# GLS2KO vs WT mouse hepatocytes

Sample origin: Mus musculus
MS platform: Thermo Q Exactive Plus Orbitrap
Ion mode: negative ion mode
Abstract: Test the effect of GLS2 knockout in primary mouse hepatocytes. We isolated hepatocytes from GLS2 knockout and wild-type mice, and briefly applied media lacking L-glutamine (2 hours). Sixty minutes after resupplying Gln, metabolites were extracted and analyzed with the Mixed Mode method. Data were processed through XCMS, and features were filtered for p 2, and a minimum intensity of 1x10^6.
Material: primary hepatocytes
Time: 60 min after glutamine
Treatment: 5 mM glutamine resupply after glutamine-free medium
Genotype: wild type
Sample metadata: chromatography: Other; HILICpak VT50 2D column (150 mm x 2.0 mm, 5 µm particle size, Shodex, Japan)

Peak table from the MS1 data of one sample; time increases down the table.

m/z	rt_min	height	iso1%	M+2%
126.884	12.67	8.1e4	-	-
98.849	12.67	5.3e4	-	-
76.012	12.70	6.6e4	-	-
126.760	12.71	1.8e5	-	-
127.052	12.71	1.5e5	-	-
126.886	12.73	1.4e5	-	-
126.859	12.74	7.3e4	-	-
69.010	12.76	1.3e5	-	-
126.886	12.76	8.1e4	-	-
316.740	12.77	2.6e5	-	-
126.926	12.77	1.3e5	-	-
116.036	12.77	1.0e5	-	-
126.925	12.79	1.0e5	-	-
76.013	12.83	7.7e4	-	-
72.993	12.87	8.3e4	-	-
126.214	12.89	7.4e4	-	-
126.858	12.90	9.1e4	-	-
126.557	12.92	5.5e4	-	-
127.255	12.93	5.7e4	-	-
126.952	12.95	8.3e4	-	-
76.012	12.95	7.7e4	-	-
126.884	12.96	5.2e4	-	-
127.602	12.97	7.5e4	-	-
100.961	12.97	5.2e4	-	-
99.050	12.99	6.6e4	-	-
98.849	12.99	5.2e4	-	-
75.075	12.99	4.4e4	-	-
126.885	13.06	7.0e4	-	-
126.952	13.09	7.7e4	-	-
126.885	13.11	1.2e5	-	-
126.925	13.17	1.4e5	-	-
126.859	13.17	8.1e4	-	-
126.951	13.17	6.5e4	-	-
126.926	13.19	1.1e5	-	-
173.102	13.19	1.0e5	-	-
126.214	13.19	8.0e4	-	-
74.025	13.19	4.2e4	-	-
126.885	13.21	1.2e5	-	-
69.010	13.22	1.1e5	-	-
72.993	13.24	8.2e4	-	-
75.075	13.25	4.4e4	-	-
126.925	13.29	9.8e4	-	-
126.557	13.29	6.1e4	41	-
85.005	13.31	1.9e5	-	-
126.859	13.32	8.7e4	-	-
69.010	13.34	1.2e5	-	-
127.602	13.34	8.6e4	-	-
126.885	13.37	7.9e4	-	-
126.890	13.40	4.5e4	-	-
343.978	13.42	2.9e5	8	32
160.062	13.42	1.9e5	-	-
128.035	13.42	1.8e5	-	-
356.898	13.42	1.7e5	-	-
323.972	13.42	1.5e5	-	-
134.047	13.42	1.3e5	-	-
69.010	13.42	1.3e5	-	-
143.083	13.42	6.6e4	-	-
473.867	13.42	5.2e4	-	-
301.990	13.42	4.8e4	-	-
112.052	13.42	4.5e4	-	-
89.025	13.44	1.2e5	-	-
88.004	13.44	6.1e4	-	-
426.695	13.44	5.6e4	-	-
72.993	13.45	1.2e5	-	-
76.012	13.48	1.1e5	-	-
126.952	13.53	8.8e4	-	-
98.849	13.54	6.9e4	-	-
85.005	13.55	1.6e5	-	-
72.993	13.55	1.2e5	-	-
126.859	13.55	8.6e4	-	-
100.961	13.55	5.7e4	-	-
126.926	13.61	1.2e5	-	-
126.924	13.63	7.2e4	-	-
126.925	13.64	1.1e5	-	-
126.885	13.66	1.4e5	-	-
100.961	13.66	5.2e4	-	-
126.925	13.69	1.5e5	-	-
126.759	13.73	2.4e5	-	-
126.925	13.74	1.1e5	-	-
175.081	13.74	6.9e4	-	-
127.602	13.74	4.8e4	-	-
127.255	13.77	4.6e4	-	-
126.886	13.79	1.1e5	-	-
72.993	13.79	1.1e5	-	-
127.603	13.79	7.5e4	-	-
117.000	13.79	4.4e4	-	-
126.951	13.80	8.3e4	-	-
126.885	13.81	7.4e4	-	-
99.050	13.84	6.5e4	-	-
75.075	13.84	5.0e4	-	-
74.942	13.84	4.2e4	-	-
126.214	13.84	4.2e4	-	-
126.858	13.89	8.1e4	-	-
126.884	13.92	4.8e4	-	-
85.005	13.93	1.7e5	-	-
69.010	13.93	1.3e5	-	-
126.214	13.93	8.6e4	-	-
127.602	13.93	8.5e4	-	-
126.859	13.93	8.1e4	-	-
99.050	13.93	5.7e4	-	-
127.255	13.93	4.8e4	-	-
116.935	13.95	1.4e5	-	-
119.035	13.95	9.8e4	-	-
72.993	13.95	9.8e4	-	-
100.961	13.95	5.1e4	-	-
117.000	13.95	4.8e4	-	-
127.052	13.97	1.3e5	-	-
101.025	13.99	2.4e5	-	-
74.025	13.99	5.4e4	7	-
88.004	13.99	5.1e4	-	-
98.849	13.99	5.0e4	-	-
229.120	13.99	5.0e4	-	-
318.738	14.05	1.1e5	-	-
72.993	14.05	8.8e4	-	-
127.603	14.05	8.2e4	-	-
98.849	14.05	8.0e4	-	-
99.050	14.05	6.8e4	-	-
193.036	14.05	6.6e4	-	-
127.255	14.05	5.8e4	-	-
74.942	14.05	4.8e4	-	-
371.201	14.05	4.4e4	-	-
188.906	14.05	4.2e4	-	-
159.011	14.05	4.1e4	-	-
75.075	14.06	4.4e4	-	-
126.885	14.09	7.5e4	-	-
126.926	14.10	1.1e5	-	-
72.993	14.12	7.3e4	-	-
126.885	14.13	1.3e5	-	-
127.052	14.16	1.4e5	-	-
126.925	14.18	1.2e5	-	-
126.885	14.19	1.3e5	-	-
102.957	14.19	1.0e5	-	-
126.926	14.19	9.7e4	-	-
104.954	14.19	4.5e4	-	-
126.924	14.20	9.4e4	-	-
126.215	14.20	4.3e4	-	-
126.952	14.22	7.9e4	-	-
74.942	14.26	4.2e4	-	-
126.886	14.28	7.9e4	-	-
101.025	14.29	1.9e5	-	-
119.035	14.29	8.4e4	-	-
100.961	14.29	5.9e4	-	-
102.020	14.29	4.5e4	-	-
127.255	14.29	4.2e4	-	-
360.716	14.31	1.3e5	-	-
362.716	14.31	1.2e5	-	-
126.213	14.31	5.9e4	-	-
126.886	14.32	6.2e4	-	-
126.860	14.34	6.1e4	-	-
126.926	14.35	8.8e4	-	-
128.035	14.37	1.3e5	-	-
99.050	14.38	5.7e4	-	-
126.214	14.40	7.5e4	-	-
127.603	14.40	7.5e4	-	-
126.859	14.42	8.4e4	-	-
126.951	14.46	5.6e4	-	-
126.926	14.49	5.3e4	-	-
127.255	14.50	4.1e4	-	-
126.858	14.51	8.9e4	-	-
127.603	14.51	7.7e4	-	-
159.011	14.51	5.6e4	-	-
69.010	14.54	7.3e4	-	-
126.760	14.57	2.3e5	-	-
126.952	14.59	7.4e4	-	-
83.025	14.60	2.6e5	-	-
89.025	14.60	1.2e5	-	-
89.005	14.60	4.9e4	-	-
102.020	14.60	4.3e4	-	-
126.926	14.61	1.0e5	-	-
126.884	14.61	5.6e4	-	-
126.859	14.63	7.3e4	-	-
127.602	14.64	7.0e4	-	-
126.886	14.66	1.4e5	-	-
341.923	14.69	2.3e5	-	-
126.925	14.69	1.3e5	-	-
126.885	14.69	1.2e5	-	-
92.928	14.69	7.0e4	-	-
102.957	14.69	6.8e4	-	-
254.818	14.69	4.9e4	-	-
159.011	14.69	4.6e4	-	-
126.952	14.70	8.0e4	-	-
127.603	14.70	6.3e4	-	-
98.849	14.70	4.5e4	-	-
127.052	14.75	2.7e5	-	-
126.760	14.75	2.1e5	-	-
126.925	14.75	8.9e4	-	-
126.759	14.79	2.2e5	-	-
126.926	14.79	1.1e5	-	-
126.885	14.79	7.9e4	-	-
72.993	14.81	1.0e5	-	-
126.952	14.81	7.8e4	-	-
76.012	14.82	9.9e4	-	-
126.859	14.84	5.7e4	-	-
126.557	14.85	4.9e4	-	-
101.025	14.87	2.1e5	-	-
99.050	14.87	7.2e4	-	-
98.849	14.87	6.4e4	-	-
75.075	14.87	6.1e4	-	-
100.961	14.87	5.4e4	-	-
74.942	14.87	5.2e4	-	-
119.035	14.89	8.5e4	-	-
102.957	14.91	9.4e4	-	-
69.010	14.91	7.7e4	-	-
126.952	14.91	6.5e4	-	-
126.859	14.91	6.4e4	-	-
126.760	14.94	1.0e5	-	-
126.952	14.94	6.5e4	-	-
72.993	14.95	8.6e4	-	-
126.760	14.97	1.5e5	-	-
126.214	14.97	5.7e4	-	-
127.603	15.01	6.8e4	-	-
126.214	15.01	6.6e4	-	-
126.859	15.03	7.5e4	-	-
85.005	15.04	1.7e5	-	-
127.052	15.04	1.2e5	-	-
69.010	15.04	9.4e4	-	-
72.993	15.04	8.7e4	-	-
254.818	15.04	4.9e4	-	-
398.909	15.04	4.4e4	-	-
126.951	15.05	6.4e4	-	-
127.602	15.08	6.4e4	-	-
126.925	15.11	1.3e5	-	-
126.760	15.14	1.7e5	-	-
126.925	15.14	1.3e5	-	-
126.557	15.14	6.1e4	-	-
159.011	15.14	4.4e4	18	-
126.885	15.15	1.4e5	-	-
69.010	15.15	8.8e4	-	-
119.035	15.15	7.5e4	-	-
98.849	15.15	4.1e4	-	-
126.952	15.17	8.9e4	-	-
126.214	15.17	7.2e4	-	-
127.603	15.17	6.5e4	-	-
126.858	15.17	6.1e4	-	-
127.052	15.21	2.0e5	-	-
126.884	15.21	5.8e4	-	-
126.885	15.26	9.3e4	-	-
126.213	15.26	4.5e4	-	-
127.052	15.29	2.9e5	-	-
72.993	15.29	9.0e4	-	-
126.858	15.29	7.9e4	-	-
89.025	15.30	1.1e5	-	-
69.010	15.30	9.0e4	-	-
127.603	15.30	5.8e4	-	-
126.926	15.32	8.7e4	-	-
126.952	15.32	7.2e4	-	-
126.760	15.33	2.1e5	-	-
99.050	15.39	5.3e4	-	-
75.075	15.39	4.7e4	-	-
127.052	15.40	2.6e5	-	-
69.010	15.40	1.0e5	-	-
126.952	15.40	8.0e4	-	-
98.849	15.40	5.3e4	-	-
74.943	15.40	4.5e4	-	-
127.603	15.40	4.2e4	-	-
116.935	15.43	1.1e5	-	-
127.602	15.43	7.3e4	-	-
159.011	15.43	5.1e4	-	-
142.996	15.45	1.6e5	-	-
89.005	15.45	6.7e4	-	-
126.859	15.49	7.6e4	-	-
127.603	15.49	6.1e4	-	-
126.885	15.52	5.6e4	-	-
127.602	15.54	5.3e4	-	-
159.011	15.57	1.1e5	9	-
126.760	15.59	1.5e5	-	-
116.935	15.59	1.0e5	-	-
69.010	15.59	8.8e4	-	-
229.120	15.59	4.3e4	-	-
101.005	15.61	6.3e4	-	-
99.050	15.61	5.5e4	-	-
126.213	15.61	5.3e4	-	-
98.849	15.61	4.3e4	-	-
126.885	15.62	1.3e5	-	-
126.925	15.64	1.1e5	-	-
72.993	15.67	7.5e4	-	-
126.214	15.68	6.7e4	-	-
126.952	15.68	5.1e4	-	-
126.886	15.71	7.6e4	-	-
126.925	15.75	8.1e4	-	-
384.937	15.75	4.9e4	-	-
126.884	15.75	4.8e4	-	-
170.044	15.77	8.8e4	-	-
126.952	15.77	8.0e4	-	-
100.961	15.77	4.1e4	-	-
126.760	15.78	2.2e5	-	-
126.885	15.78	1.1e5	-	-
126.926	15.78	9.2e4	-	-
127.602	15.78	6.9e4	-	-
126.760	15.81	2.1e5	-	-
99.050	15.81	7.1e4	-	-
75.075	15.81	6.4e4	-	-
277.271	15.81	4.7e4	-	-
126.557	15.81	4.3e4	-	-
72.993	15.83	9.4e4	-	-
69.010	15.84	1.1e5	-	-
228.995	15.84	5.8e4	-	-
127.052	15.86	2.7e5	-	-
126.760	15.86	2.4e5	-	-
126.952	15.89	6.5e4	-	-
119.035	15.90	5.9e4	-	-
126.885	15.92	5.1e4	-	-
126.952	15.93	7.5e4	-	-
159.011	15.96	1.2e5	-	-
127.603	15.96	6.8e4	-	-
126.214	15.96	6.7e4	-	-
83.025	15.98	1.7e5	-	-
126.760	15.98	9.9e4	-	-
76.012	16.07	5.6e4	-	-
126.951	16.08	7.5e4	-	-
127.052	16.09	1.7e5	-	-
126.858	16.09	6.5e4	-	-
126.925	16.11	8.2e4	-	-
126.759	16.11	7.6e4	-	-
126.925	16.12	1.3e5	-	-
126.885	16.12	6.8e4	-	-
126.214	16.12	6.1e4	-	-
126.760	16.17	2.1e5	-	-
126.886	16.17	1.0e5	-	-
101.025	16.18	1.9e5	-	-
72.993	16.18	1.0e5	-	-
128.960	16.18	9.4e4	-	-
126.859	16.18	8.4e4	-	-
101.005	16.18	5.2e4	-	-
145.062	16.22	6.3e4	-	-
102.957	16.24	2.5e5	-	-
248.961	16.24	1.9e5	-	-
180.973	16.24	1.8e5	-	-
69.010	16.24	1.1e5	-	-
113.989	16.24	9.6e4	-	-
113.108	16.24	5.4e4	-	-
104.954	16.24	5.0e4	-	-
112.863	16.24	5.0e4	-	-
92.928	16.24	4.6e4	-	-
126.885	16.28	9.1e4	-	-
127.603	16.30	5.9e4	-	-
126.214	16.30	5.8e4	-	-
126.557	16.33	5.2e4	-	-
142.996	16.34	1.6e5	-	-
89.025	16.34	9.9e4	-	-
101.005	16.34	5.8e4	-	-
378.041	16.34	4.4e4	-	-
114.937	16.35	2.3e5	-	-
242.065	16.35	2.0e5	-	-
85.005	16.35	1.5e5	-	-
126.925	16.35	1.2e5	-	-
117.000	16.35	8.5e4	-	-
119.035	16.35	6.6e4	-	-
98.849	16.35	6.5e4	-	-
99.050	16.35	6.4e4	-	-
74.942	16.35	6.2e4	-	-
75.075	16.35	5.8e4	-	-
276.329	16.35	5.6e4	-	-
277.270	16.35	5.2e4	-	-
324.095	16.35	4.8e4	-	-
113.108	16.35	4.5e4	-	-
112.863	16.35	4.4e4	-	-
126.952	16.40	7.0e4	-	-
83.025	16.41	1.9e5	4	-
126.760	16.43	2.0e5	-	-
126.926	16.44	4.9e4	-	-
127.052	16.47	1.4e5	-	-
126.884	16.50	5.5e4	-	-
316.949	16.53	1.1e5	-	-
83.025	16.56	1.7e5	-	-
85.005	16.56	1.4e5	-	-
126.759	16.58	2.5e5	-	-
127.051	16.58	1.7e5	-	-
126.859	16.59	5.7e4	-	-
126.925	16.64	1.0e5	-	-
126.885	16.64	9.7e4	-	-
127.602	16.64	5.1e4	-	-
224.904	16.65	2.2e5	2	-
292.774	16.65	1.9e5	-	-
310.053	16.65	9.0e4	-	-
264.818	16.65	5.5e4	-	-
126.885	16.70	9.8e4	-	-
126.926	16.74	7.6e4	-	-
126.214	16.75	6.1e4	-	-
126.951	16.77	5.6e4	-	-
211.883	16.78	9.5e4	-	-
127.255	16.80	4.2e4	-	-
228.065	16.84	2.2e5	-	-
168.043	16.84	1.6e5	-	-
126.885	16.84	7.3e4	-	-
304.004	16.90	9.2e4	12	-
72.993	16.91	8.6e4	-	-
126.858	16.91	5.4e4	-	-
117.000	16.93	9.2e4	-	-
317.923	16.94	1.3e5	4	-
69.010	16.94	1.0e5	-	-
486.958	16.94	1.0e5	-	-
365.096	16.94	4.5e4	-	-
126.934	16.96	4.2e4	-	-
126.213	16.99	7.2e4	-	-
464.977	16.99	6.5e4	-	-
341.923	17.00	2.2e5	6	-
116.935	17.00	1.0e5	-	-
158.015	17.00	7.6e4	-	-
508.941	17.00	5.9e4	-	-
